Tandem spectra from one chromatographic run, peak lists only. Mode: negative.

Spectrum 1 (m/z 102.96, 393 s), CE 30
++++ [> 60 %]: m/z 59.0130	74.9611
+++ [25–60 %]: m/z 102.9567
++ [5–25 %]: m/z 55.9230	57.0338	65.9977	72.9758	74.0238	75.0081

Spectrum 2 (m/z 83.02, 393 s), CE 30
++++ [> 60 %]: m/z 51.6218

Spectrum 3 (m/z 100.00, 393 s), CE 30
++++ [> 60 %]: m/z 72.9925	100.0037
++ [5–25 %]: m/z 78.9585	80.9627
+ [≤ 5 %]: m/z 71.0131	73.0286

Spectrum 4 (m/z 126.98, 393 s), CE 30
++++ [> 60 %]: m/z 82.9889
++ [5–25 %]: m/z 114.9516	126.9796
+ [≤ 5 %]: m/z 83.0497	83.8899	98.9841	100.0394

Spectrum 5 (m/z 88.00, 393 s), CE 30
++++ [> 60 %]: m/z 60.9924
+ [≤ 5 %]: m/z 88.0035

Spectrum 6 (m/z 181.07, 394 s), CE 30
++++ [> 60 %]: m/z 112.9854
+++ [25–60 %]: m/z 136.9835
++ [5–25 %]: m/z 68.9951	86.9859	92.9194	92.9933	181.0721
+ [≤ 5 %]: m/z 71.0132	89.0238	136.9098

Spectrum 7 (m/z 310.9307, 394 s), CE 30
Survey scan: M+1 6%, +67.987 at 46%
++++ [> 60 %]: m/z 174.9561
++ [5–25 %]: m/z 146.9614
+ [≤ 5 %]: m/z 150.0195

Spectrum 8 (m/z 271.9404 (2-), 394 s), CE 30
++++ [> 60 %]: m/z 78.9584	111.0196
++ [5–25 %]: m/z 158.9511	204.9030	256.8742	300.8183	318.8306	342.8272	352.8965
+ [≤ 5 %]: m/z 414.8528

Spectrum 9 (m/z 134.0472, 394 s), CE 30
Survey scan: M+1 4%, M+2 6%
++++ [> 60 %]: m/z 134.0472
++ [5–25 %]: m/z 71.0130	96.9694	107.0361	115.0031

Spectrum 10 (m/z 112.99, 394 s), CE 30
++++ [> 60 %]: m/z 68.9951
+ [≤ 5 %]: m/z 84.9902

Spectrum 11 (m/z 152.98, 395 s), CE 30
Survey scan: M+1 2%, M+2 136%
++++ [> 60 %]: m/z 108.9887
++ [5–25 %]: m/z 64.9981	152.9782
+ [≤ 5 %]: m/z 112.9858

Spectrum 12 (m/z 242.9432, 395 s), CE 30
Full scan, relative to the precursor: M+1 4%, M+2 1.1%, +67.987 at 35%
++++ [> 60 %]: m/z 146.9613	174.9561
+ [≤ 5 %]: m/z 118.9662	175.9592

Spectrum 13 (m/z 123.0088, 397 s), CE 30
++++ [> 60 %]: m/z 95.0135	123.0088
+++ [25–60 %]: m/z 94.9800

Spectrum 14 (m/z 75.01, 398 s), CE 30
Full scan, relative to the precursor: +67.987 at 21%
++++ [> 60 %]: m/z 75.0082
+ [≤ 5 %]: m/z 52.4578	57.4812	69.5322	72.9924

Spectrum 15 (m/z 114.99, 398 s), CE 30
++++ [> 60 %]: m/z 68.9951
+++ [25–60 %]: m/z 69.9982
++ [5–25 %]: m/z 71.0130

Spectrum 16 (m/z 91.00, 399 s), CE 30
++++ [> 60 %]: m/z 57.1789	62.1096	62.4094	84.6814	88.1714

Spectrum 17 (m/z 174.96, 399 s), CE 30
++++ [> 60 %]: m/z 146.9613
++ [5–25 %]: m/z 118.9663	174.9560
+ [≤ 5 %]: m/z 147.9650

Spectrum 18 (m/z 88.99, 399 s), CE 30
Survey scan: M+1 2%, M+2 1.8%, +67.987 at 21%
++++ [> 60 %]: m/z 60.9924	88.9877
+ [≤ 5 %]: m/z 59.0132

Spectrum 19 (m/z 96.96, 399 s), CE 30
++++ [> 60 %]: m/z 78.9585
+++ [25–60 %]: m/z 96.9599

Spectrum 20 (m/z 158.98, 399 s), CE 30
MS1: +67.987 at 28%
++++ [> 60 %]: m/z 130.9833
+++ [25–60 %]: m/z 102.9885
++ [5–25 %]: m/z 131.9844
+ [≤ 5 %]: m/z 103.9891	158.9780

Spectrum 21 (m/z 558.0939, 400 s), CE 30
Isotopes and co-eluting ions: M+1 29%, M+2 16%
++++ [> 60 %]: m/z 219.0385
+++ [25–60 %]: m/z 207.0390	253.0266	294.0706	492.1334	558.0925
++ [5–25 %]: m/z 167.0446	276.0607	326.0431	457.0833

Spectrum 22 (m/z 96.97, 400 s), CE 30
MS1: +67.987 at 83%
++++ [> 60 %]: m/z 78.9585
++ [5–25 %]: m/z 96.9694

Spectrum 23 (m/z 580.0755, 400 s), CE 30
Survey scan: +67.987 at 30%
++++ [> 60 %]: m/z 70.0035	152.8148	161.8198	299.9669	323.0293	331.8142	351.7053	402.9958	418.4298	456.1111

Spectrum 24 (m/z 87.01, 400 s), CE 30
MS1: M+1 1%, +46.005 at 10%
++++ [> 60 %]: m/z 87.0083
+ [≤ 5 %]: m/z 52.7057	59.0131	59.5803

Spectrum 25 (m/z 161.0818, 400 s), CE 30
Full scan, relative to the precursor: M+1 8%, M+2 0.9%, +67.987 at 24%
++++ [> 60 %]: m/z 161.0822
+++ [25–60 %]: m/z 99.0447	117.0557
++ [5–25 %]: m/z 71.0495	87.0448	115.0400
+ [≤ 5 %]: m/z 71.0132	100.0483	115.0764	118.0593

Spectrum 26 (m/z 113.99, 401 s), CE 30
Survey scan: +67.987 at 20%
++++ [> 60 %]: m/z 68.9950
+ [≤ 5 %]: m/z 69.9985	84.9903

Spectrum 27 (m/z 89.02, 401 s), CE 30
++++ [> 60 %]: m/z 60.9923
+++ [25–60 %]: m/z 89.0240

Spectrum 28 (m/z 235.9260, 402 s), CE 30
++++ [> 60 %]: m/z 51.4058	67.3219	92.0450	127.2175	171.8337	178.9208	212.5982

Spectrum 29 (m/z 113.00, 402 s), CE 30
++++ [> 60 %]: m/z 68.9950
+ [≤ 5 %]: m/z 84.9903	112.9995

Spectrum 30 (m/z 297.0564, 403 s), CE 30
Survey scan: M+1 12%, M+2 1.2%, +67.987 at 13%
++++ [> 60 %]: m/z 161.0822
++ [5–25 %]: m/z 112.9854	201.0741	203.0706
+ [≤ 5 %]: m/z 68.9950	117.0558	162.0854	229.0693	245.0641

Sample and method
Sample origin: Zea mays
Mass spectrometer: Thermo Q Exactive Orbitrap
Preparation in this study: Reversed phase LC on ACE Excel 2 C18-PFP column (100 x 2.1 mm, 2 um), Thermo Q Exactive Orbitrap, positive and negative mode.
Time: 16 days after pollination
Method: negative mode
Material: Maize kernel
Treatment: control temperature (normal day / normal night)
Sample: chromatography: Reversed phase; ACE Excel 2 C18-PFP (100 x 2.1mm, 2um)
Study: 2014 Biotron Experiment Metabolites
